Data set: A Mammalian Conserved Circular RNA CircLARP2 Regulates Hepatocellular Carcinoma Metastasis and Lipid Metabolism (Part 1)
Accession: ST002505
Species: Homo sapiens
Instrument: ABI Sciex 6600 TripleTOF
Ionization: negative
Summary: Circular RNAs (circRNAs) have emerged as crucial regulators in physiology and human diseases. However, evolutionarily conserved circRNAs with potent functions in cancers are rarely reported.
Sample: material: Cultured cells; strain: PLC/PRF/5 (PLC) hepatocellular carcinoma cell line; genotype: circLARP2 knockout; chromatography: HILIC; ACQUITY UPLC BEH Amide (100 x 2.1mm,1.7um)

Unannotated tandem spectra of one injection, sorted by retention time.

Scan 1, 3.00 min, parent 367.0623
{72.0036, 33}
{74.0207, 33}
{78.0303, 100}
{94.0319, 67}
{110.0252, 67}
{122.0235, 100}
{154.0508, 100}
{198.0378, 100}
{241.0716, 67}
{257.1100, 67}

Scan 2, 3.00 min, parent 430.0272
{43.0000, 20}
{59.0084, 20}
{124.0387, 20}
{225.9530, 40}
{230.0564, 40}
{230.0692, 40}
{241.0804, 20}
{412.0188, 100}
{412.0331, 20}

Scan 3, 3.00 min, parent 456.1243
{134.0465, 20}
{142.0679, 20}
{186.0540, 20}
{224.9635, 40}
{227.2115, 20}
{344.1043, 100}
{412.0017, 20}

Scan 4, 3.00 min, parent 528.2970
{177.0352, 27}
{204.0686, 27}
{224.0645, 13}
{242.0784, 27}
{253.2135, 53}
{254.2206, 13}
{259.2458, 27}
{303.2375, 100}
{478.2920, 88}
{528.2974, 27}

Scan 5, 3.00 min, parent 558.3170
{224.0708, 6}
{242.0762, 4}
{253.2246, 6}
{281.2455, 82}
{282.2526, 11}
{283.2663, 18}
{303.2351, 11}
{506.3205, 100}
{508.3302, 39}
{509.3286, 6}

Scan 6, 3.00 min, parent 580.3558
{242.0850, 11}
{281.2479, 100}
{282.2479, 11}
{303.2253, 14}
{305.2522, 11}
{506.3205, 84}
{507.3264, 11}
{508.3397, 21}
{528.3232, 14}
{530.3211, 14}

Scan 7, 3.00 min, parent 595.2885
{152.9940, 35}
{281.2549, 89}
{282.2621, 18}
{301.9250, 35}
{302.9244, 18}
{305.2473, 35}
{435.2606, 35}
{506.3268, 95}
{530.3049, 35}
{595.2798, 100}

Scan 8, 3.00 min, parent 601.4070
{308.0277, 20}
{327.2255, 20}
{506.3078, 20}
{539.1135, 20}
{552.3054, 100}
{595.2626, 40}
{595.2935, 40}
{595.4101, 20}

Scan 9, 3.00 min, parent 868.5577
{92.9206, 33}
{327.2281, 33}
{528.3104, 33}
{601.4150, 100}
{832.5797, 33}

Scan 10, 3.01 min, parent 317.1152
{59.0127, 10}
{65.0138, 10}
{74.0267, 31}
{92.0301, 21}
{95.0552, 10}
{96.9607, 10}
{111.0608, 21}
{119.0370, 100}
{150.0915, 21}
{194.9023, 21}

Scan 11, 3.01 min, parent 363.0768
{74.0255, 50}
{75.0080, 50}
{79.9598, 100}
{97.0686, 50}
{111.0637, 50}
{123.0048, 50}
{167.0179, 50}
{245.0410, 50}
{317.0647, 50}

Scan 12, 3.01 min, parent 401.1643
{40.0211, 8}
{58.0281, 5}
{99.0542, 8}
{143.0476, 43}
{214.0494, 8}
{230.0585, 5}
{257.1144, 100}
{272.0678, 8}
{329.0531, 5}
{390.0943, 5}

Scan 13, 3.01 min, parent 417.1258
{99.0528, 3}
{142.0612, 3}
{143.0443, 3}
{214.0494, 6}
{230.0585, 9}
{257.1077, 25}
{287.0556, 9}
{287.0652, 6}
{288.0588, 6}
{417.1256, 100}

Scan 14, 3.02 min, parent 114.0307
{41.9989, 100}

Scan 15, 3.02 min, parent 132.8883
{78.9578, 25}
{97.9289, 100}

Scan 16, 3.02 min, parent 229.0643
{41.9998, 25}
{46.9975, 90}
{57.9724, 25}
{59.0170, 25}
{59.9708, 25}
{74.0268, 38}
{92.0234, 25}
{109.0414, 25}
{119.0355, 100}
{120.0217, 25}

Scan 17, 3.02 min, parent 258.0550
{94.0401, 33}
{99.0542, 33}
{137.0172, 33}
{138.0174, 33}
{142.0194, 33}
{214.9118, 67}
{215.0601, 100}
{239.9103, 67}

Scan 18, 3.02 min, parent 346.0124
{78.9616, 50}
{97.0437, 50}
{134.0449, 50}
{134.0547, 100}
{290.0322, 50}
{327.9276, 50}

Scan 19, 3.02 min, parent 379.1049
{59.0170, 100}
{96.9607, 100}
{134.0433, 100}
{135.0457, 100}
{291.0812, 100}
{319.0345, 100}

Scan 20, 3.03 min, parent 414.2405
{59.0105, 20}
{74.0256, 40}
{92.9288, 20}
{120.9781, 40}
{134.0433, 100}
{135.0424, 20}
{279.0185, 60}
{319.2278, 40}
{336.2572, 40}
{380.2498, 60}

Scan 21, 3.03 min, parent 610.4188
{134.0482, 100}
{268.7845, 50}
{301.0615, 50}
{380.2333, 50}
{380.2580, 50}
{479.3253, 50}
{552.3188, 50}
{560.3492, 50}

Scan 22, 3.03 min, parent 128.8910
{128.8944, 100}

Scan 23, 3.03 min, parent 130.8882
{130.8898, 100}

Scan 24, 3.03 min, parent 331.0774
{74.0207, 9}
{78.0366, 35}
{82.0286, 18}
{94.0305, 71}
{110.0237, 35}
{122.0266, 18}
{124.0419, 18}
{198.9565, 18}
{232.9277, 18}
{258.9157, 100}

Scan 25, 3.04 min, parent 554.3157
{195.9690, 6}
{196.0379, 6}
{255.2344, 31}
{279.2321, 100}
{329.2470, 25}
{357.2738, 19}
{436.2727, 12}
{480.3195, 42}
{504.3055, 31}
{554.3185, 12}

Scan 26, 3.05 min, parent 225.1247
{43.0010, 100}
{76.9691, 50}
{79.9599, 100}
{85.0116, 50}
{92.9207, 50}
{94.9800, 50}
{120.9812, 100}
{129.0333, 50}
{160.9901, 50}
{180.9436, 100}

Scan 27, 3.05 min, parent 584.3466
{267.2296, 18}
{292.0916, 9}
{307.2566, 18}
{309.2648, 18}
{327.2310, 18}
{329.2421, 18}
{492.3083, 9}
{524.2686, 18}
{532.3298, 18}
{534.3547, 100}

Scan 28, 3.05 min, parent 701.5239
{92.9261, 8}
{94.9279, 8}
{168.0457, 17}
{168.8572, 8}
{309.2821, 17}
{524.2783, 8}
{534.3450, 25}
{584.2076, 8}
{584.2551, 8}
{701.5256, 100}

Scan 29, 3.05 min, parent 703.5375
{78.9616, 6}
{92.9261, 25}
{396.2158, 6}
{701.4847, 13}
{701.5182, 32}
{701.5405, 25}
{703.5368, 100}

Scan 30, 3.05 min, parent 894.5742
{858.5830, 100}
{858.6283, 25}
{859.5137, 17}
{859.5467, 34}
{859.5797, 25}
{859.6044, 17}
{860.5439, 64}
{860.5646, 25}
{860.6058, 69}
{861.5417, 42}

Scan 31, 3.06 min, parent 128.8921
{128.8961, 100}

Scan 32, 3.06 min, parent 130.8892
{130.8898, 100}

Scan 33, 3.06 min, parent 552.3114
{78.9591, 7}
{168.0439, 7}
{224.0689, 51}
{229.1964, 7}
{242.0896, 11}
{253.2227, 14}
{255.2323, 18}
{283.2477, 69}
{327.2284, 100}
{480.2982, 31}

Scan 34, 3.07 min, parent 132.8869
{59.0148, 100}
{97.9316, 48}
{132.8874, 24}

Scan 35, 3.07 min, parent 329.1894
{41.9979, 67}
{70.9440, 33}
{72.0084, 67}
{87.9660, 33}
{92.0544, 33}
{142.9720, 33}
{163.0557, 33}
{164.0693, 33}
{178.0706, 100}
{257.9307, 67}

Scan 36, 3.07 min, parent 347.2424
{43.0010, 100}
{134.0514, 50}
{163.0504, 100}
{171.0993, 50}
{178.0687, 50}
{179.0676, 50}
{201.1106, 100}
{211.1238, 50}
{217.1380, 100}
{329.2238, 100}

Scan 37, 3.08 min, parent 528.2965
{224.0645, 10}
{242.0741, 10}
{253.2179, 99}
{259.2480, 10}
{303.2351, 100}
{331.2564, 10}
{347.2393, 13}
{478.2982, 56}
{479.2943, 10}
{528.2942, 16}

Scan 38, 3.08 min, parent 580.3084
{224.0687, 13}
{253.2202, 43}
{281.2479, 31}
{303.2302, 100}
{305.2473, 22}
{478.2828, 22}
{506.3268, 80}
{528.3103, 47}
{530.3049, 98}
{530.3502, 13}

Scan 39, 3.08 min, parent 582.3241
{283.2497, 48}
{303.2326, 48}
{327.2179, 60}
{327.2484, 48}
{506.3205, 89}
{508.3429, 60}
{524.2648, 48}
{524.2841, 100}
{530.3179, 69}
{532.3228, 60}

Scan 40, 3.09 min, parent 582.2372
{281.2434, 28}
{283.2499, 28}
{303.2280, 43}
{327.2334, 100}
{508.3337, 43}
{508.3464, 57}
{524.2717, 71}
{528.3107, 75}
{530.3280, 71}
{532.3231, 43}

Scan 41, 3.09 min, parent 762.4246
{92.9234, 3}
{281.2339, 3}
{283.2428, 3}
{327.2257, 13}
{508.3306, 7}
{524.2781, 17}
{530.3086, 7}
{532.3426, 7}
{582.2222, 7}
{762.4213, 100}

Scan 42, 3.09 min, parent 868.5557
{762.3903, 4}
{762.4446, 11}
{762.4485, 4}
{763.4537, 4}
{832.5357, 11}
{832.5519, 17}
{859.5381, 51}
{860.5312, 7}
{860.5848, 7}
{868.5505, 100}

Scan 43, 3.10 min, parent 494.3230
{78.9578, 20}
{196.0399, 36}
{265.2440, 14}
{269.2455, 27}
{401.2380, 20}
{436.2816, 100}
{437.2772, 20}
{437.3095, 14}
{462.2951, 75}
{463.3228, 14}

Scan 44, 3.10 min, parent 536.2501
{224.0731, 4}
{281.2457, 100}
{282.2505, 3}
{478.2924, 6}
{506.3114, 13}
{507.3236, 3}

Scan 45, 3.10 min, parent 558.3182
{224.0668, 6}
{242.0764, 4}
{281.2504, 100}
{282.2576, 5}
{283.2617, 20}
{303.2304, 4}
{478.2924, 4}
{506.3240, 90}
{507.3300, 7}
{508.3432, 40}

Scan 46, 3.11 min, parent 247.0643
{59.0105, 100}
{74.0255, 100}
{83.0473, 100}
{139.0510, 100}

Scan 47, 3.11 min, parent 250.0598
{82.0439, 100}

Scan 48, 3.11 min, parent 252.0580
{43.0010, 50}
{82.0401, 50}
{111.0297, 100}
{197.9489, 100}
{198.9425, 50}
{198.9544, 50}
{250.1329, 50}

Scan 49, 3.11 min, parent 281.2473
{41.9998, 50}
{43.0010, 50}
{85.0271, 100}
{99.0123, 50}
{110.0193, 50}
{111.0179, 50}
{113.0300, 50}
{118.9772, 50}
{134.9771, 100}
{218.9930, 100}

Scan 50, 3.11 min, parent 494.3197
{78.9590, 8}
{134.0449, 8}
{140.0120, 8}
{152.9958, 8}
{196.0398, 16}
{255.2254, 11}
{255.2411, 17}
{269.2453, 39}
{436.2755, 100}
{452.2741, 11}

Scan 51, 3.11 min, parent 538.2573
{214.0474, 16}
{255.2321, 16}
{257.2204, 16}
{281.2503, 100}
{283.2734, 32}
{301.2028, 48}
{301.2223, 48}
{436.2814, 32}
{478.2829, 32}
{480.3040, 64}

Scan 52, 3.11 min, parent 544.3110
{134.0481, 20}
{267.2271, 20}
{269.2523, 49}
{281.2409, 20}
{283.2616, 20}
{480.3071, 20}
{492.2861, 29}
{492.2955, 49}
{494.3178, 100}
{494.3521, 39}

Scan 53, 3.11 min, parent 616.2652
{92.9260, 50}
{94.9210, 100}
{290.7648, 25}
{494.3115, 25}
{580.1860, 25}
{580.2402, 50}

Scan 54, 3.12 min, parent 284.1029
{42.0007, 50}
{92.9260, 100}
{94.9196, 50}
{142.0578, 100}
{159.0827, 50}

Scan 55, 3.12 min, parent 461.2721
{78.9590, 11}
{140.0153, 14}
{140.9730, 4}
{193.9736, 7}
{196.0319, 24}
{239.2360, 32}
{246.9805, 7}
{375.2248, 7}
{436.2785, 100}
{437.2799, 7}

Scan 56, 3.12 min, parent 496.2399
{140.9763, 25}
{193.9736, 17}
{196.0280, 8}
{226.1158, 8}
{271.2573, 8}
{354.9695, 8}
{434.9236, 8}
{436.2902, 100}
{436.8921, 8}
{438.2971, 17}

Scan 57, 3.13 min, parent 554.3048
{224.0709, 22}
{255.2299, 58}
{279.2344, 100}
{280.2332, 9}
{281.2480, 13}
{478.2798, 9}
{478.3013, 9}
{480.3009, 89}
{481.3207, 9}
{504.3086, 92}

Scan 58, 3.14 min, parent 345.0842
{41.9971, 5}
{91.0528, 34}
{98.0249, 25}
{115.0528, 15}
{117.0296, 10}
{134.0612, 15}
{137.0699, 10}
{229.1389, 100}
{233.0929, 15}
{307.1063, 10}

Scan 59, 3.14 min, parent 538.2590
{134.0499, 12}
{255.2345, 49}
{267.2272, 49}
{281.2434, 37}
{283.2665, 24}
{478.2954, 37}
{480.3042, 100}
{480.3381, 24}
{492.3425, 49}
{538.2594, 94}

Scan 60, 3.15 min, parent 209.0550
{92.9301, 100}
{128.0328, 100}

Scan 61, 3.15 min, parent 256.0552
{74.0232, 100}
{74.0292, 100}
{166.0679, 100}
{199.9547, 100}

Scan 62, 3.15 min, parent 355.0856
{42.9973, 18}
{43.0028, 9}
{70.9464, 9}
{83.0499, 18}
{88.0386, 9}
{89.9700, 9}
{120.9827, 27}
{165.0211, 18}
{187.0098, 100}
{275.0638, 27}

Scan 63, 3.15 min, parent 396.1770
{158.0618, 50}
{171.1050, 100}
{198.9585, 50}

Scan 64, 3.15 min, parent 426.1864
{87.9753, 100}
{122.9831, 50}
{125.0973, 100}
{142.9755, 50}
{169.0855, 50}
{171.1031, 50}
{193.9718, 50}
{195.9769, 100}
{224.0731, 50}
{246.9696, 50}

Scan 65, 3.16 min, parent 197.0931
{116.0739, 100}

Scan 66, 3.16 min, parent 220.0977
{43.0185, 5}
{46.9965, 31}
{79.9573, 100}

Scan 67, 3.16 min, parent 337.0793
{43.0001, 100}
{111.0742, 67}
{117.0311, 33}
{119.0462, 33}
{135.0440, 33}
{146.8659, 33}
{155.0606, 100}
{181.0456, 67}
{187.0885, 67}
{209.0059, 67}

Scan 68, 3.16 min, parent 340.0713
{92.9315, 100}
{120.9734, 50}
{135.0440, 50}
{144.8702, 50}
{207.0118, 50}
{211.0749, 50}

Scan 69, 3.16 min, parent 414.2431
{92.9260, 67}
{134.0514, 100}
{135.0473, 33}
{197.9608, 33}
{224.9742, 33}
{267.9857, 100}
{268.9918, 100}
{269.0056, 100}
{336.2829, 67}
{380.2580, 67}

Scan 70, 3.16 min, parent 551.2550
{189.0637, 9}
{253.2158, 89}
{254.2230, 9}
{305.2376, 9}
{331.2540, 9}
{478.2922, 100}
{479.2976, 9}
{507.2096, 53}
{507.2380, 67}
{551.2560, 31}

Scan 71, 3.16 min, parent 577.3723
{177.0315, 11}
{253.2180, 22}
{358.1082, 11}
{478.3015, 33}
{497.3153, 11}
{507.2127, 33}
{528.2944, 11}
{540.2431, 11}
{551.2362, 11}
{577.3737, 100}

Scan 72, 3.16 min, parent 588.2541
{92.9274, 100}
{94.9265, 67}
{94.9758, 33}
{287.9659, 33}
{297.9925, 33}
{478.2892, 67}
{552.2000, 67}
{554.2457, 67}
{577.3568, 67}
{577.3804, 100}

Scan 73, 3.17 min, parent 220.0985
{46.9965, 16}
{79.9561, 100}

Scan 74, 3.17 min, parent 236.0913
{41.0149, 7}
{41.9970, 7}
{44.0149, 20}
{79.9611, 10}
{88.0386, 100}
{91.0528, 69}
{103.0514, 13}
{147.0430, 10}
{164.0531, 10}
{164.0693, 13}

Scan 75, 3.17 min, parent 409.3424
{116.9262, 4}
{127.0394, 4}
{140.9780, 8}
{142.9704, 4}
{143.0426, 4}
{145.0969, 12}
{195.9651, 4}
{197.9726, 4}
{409.3451, 100}

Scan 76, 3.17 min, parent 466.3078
{78.9616, 42}
{134.0384, 14}
{142.9704, 28}
{165.0662, 28}
{168.0456, 28}
{224.0604, 28}
{241.2114, 95}
{242.2163, 28}
{253.2180, 100}
{269.2546, 42}

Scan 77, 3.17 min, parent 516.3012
{78.9603, 4}
{87.9727, 4}
{94.9265, 4}
{195.9828, 8}
{224.0667, 8}
{241.2136, 46}
{253.2158, 8}
{299.9848, 8}
{466.3279, 100}
{467.3389, 8}

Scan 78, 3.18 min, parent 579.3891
{78.9603, 4}
{140.0120, 4}
{196.0379, 11}
{214.0516, 7}
{283.2380, 68}
{309.2250, 7}
{327.2307, 92}
{524.2747, 20}
{524.3005, 11}
{579.3911, 100}

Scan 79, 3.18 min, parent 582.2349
{196.0339, 52}
{214.0475, 17}
{229.1899, 17}
{283.2404, 52}
{327.2282, 93}
{471.2199, 35}
{524.2812, 100}
{579.3607, 35}
{579.4012, 52}
{582.2289, 52}

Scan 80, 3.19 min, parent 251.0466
{82.0375, 50}
{135.0309, 50}
{233.0284, 100}

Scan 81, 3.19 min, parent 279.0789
{41.9961, 67}
{42.9982, 67}
{74.0231, 67}
{91.0555, 67}
{111.0238, 67}
{132.0820, 67}
{144.8684, 67}
{146.8624, 67}
{158.0670, 67}
{201.1046, 100}

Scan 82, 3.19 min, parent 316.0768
{57.9671, 25}
{74.0171, 25}
{74.0279, 25}
{92.9301, 25}
{109.0369, 50}
{110.0252, 25}
{142.0210, 50}
{143.0241, 25}
{186.0061, 50}
{238.1029, 100}

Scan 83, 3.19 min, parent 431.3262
{83.0499, 33}
{123.0049, 33}
{128.0343, 33}
{145.0951, 33}
{395.3181, 33}
{431.3208, 100}

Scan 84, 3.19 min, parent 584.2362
{224.0708, 11}
{227.1988, 41}
{255.2321, 100}
{255.9824, 11}
{327.2230, 11}
{329.2468, 11}
{452.2740, 11}
{524.2778, 17}
{526.2648, 17}
{526.2905, 17}

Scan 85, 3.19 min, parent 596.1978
{152.9958, 50}
{195.9670, 50}
{199.9506, 50}
{227.1988, 50}
{255.2209, 50}
{255.9689, 50}
{268.7913, 50}
{283.2450, 100}
{524.2810, 100}
{584.2342, 100}

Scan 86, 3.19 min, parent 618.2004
{92.9274, 100}
{94.9237, 50}
{152.9958, 50}
{253.9765, 100}
{558.2223, 50}
{560.2227, 50}
{568.2933, 50}
{582.2321, 100}
{596.2985, 100}
{596.3843, 100}

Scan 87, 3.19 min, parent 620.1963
{94.9196, 33}
{253.9832, 100}
{255.9757, 33}
{255.9892, 33}
{256.0071, 33}
{266.8046, 33}
{268.8074, 33}
{271.9914, 33}
{540.2462, 33}
{618.3906, 67}

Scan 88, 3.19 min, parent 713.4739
{92.9260, 100}
{152.8776, 100}
{253.9877, 100}
{582.2151, 100}
{584.1697, 100}
{584.2104, 100}

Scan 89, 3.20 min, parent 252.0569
{42.0034, 50}
{42.9982, 50}
{82.0413, 50}
{95.9312, 100}
{95.9422, 100}
{197.9528, 100}
{198.9544, 50}

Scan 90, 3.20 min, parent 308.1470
{107.0288, 17}
{133.0090, 17}
{150.0416, 100}
{164.0585, 66}
{186.0559, 17}
{191.0453, 33}
{296.0961, 33}

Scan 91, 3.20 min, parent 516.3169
{142.9720, 9}
{195.9689, 9}
{196.0358, 9}
{197.9765, 9}
{214.0412, 9}
{303.2278, 100}
{304.2392, 13}
{466.3187, 73}
{466.3429, 44}
{500.2681, 18}

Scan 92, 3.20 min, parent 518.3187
{87.9700, 15}
{142.9771, 30}
{193.9775, 15}
{195.9650, 15}
{195.9808, 30}
{197.9607, 15}
{241.2200, 30}
{303.2302, 30}
{303.9721, 30}
{466.3369, 100}

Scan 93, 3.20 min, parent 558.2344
{303.2278, 75}
{304.2318, 25}
{466.2974, 25}
{466.3217, 50}
{466.3399, 50}
{500.2713, 100}

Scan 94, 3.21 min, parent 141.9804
{95.9340, 89}
{97.9302, 100}

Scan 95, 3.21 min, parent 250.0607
{97.9274, 100}

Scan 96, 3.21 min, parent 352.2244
{130.0840, 33}
{142.0829, 33}
{146.8658, 67}
{163.0342, 33}
{232.1284, 100}
{232.1348, 33}

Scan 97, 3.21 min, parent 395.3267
{74.0255, 13}
{251.2074, 19}
{290.2211, 19}
{290.2307, 13}
{291.2130, 100}
{293.2090, 13}
{308.2324, 95}
{340.2290, 32}
{352.2215, 90}
{395.3265, 32}

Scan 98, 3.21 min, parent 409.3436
{140.9763, 4}
{142.9720, 2}
{145.1002, 12}
{195.1103, 2}
{195.9768, 4}
{197.9686, 2}
{291.2082, 4}
{352.2241, 4}
{395.3237, 4}
{409.3421, 100}

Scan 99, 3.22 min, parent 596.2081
{92.9233, 33}
{94.9237, 100}
{128.8911, 67}
{150.8793, 33}
{196.0319, 33}
{227.1925, 100}
{228.1954, 33}
{305.2498, 67}
{452.2740, 100}
{452.2920, 100}

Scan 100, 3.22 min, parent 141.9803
{97.9316, 100}
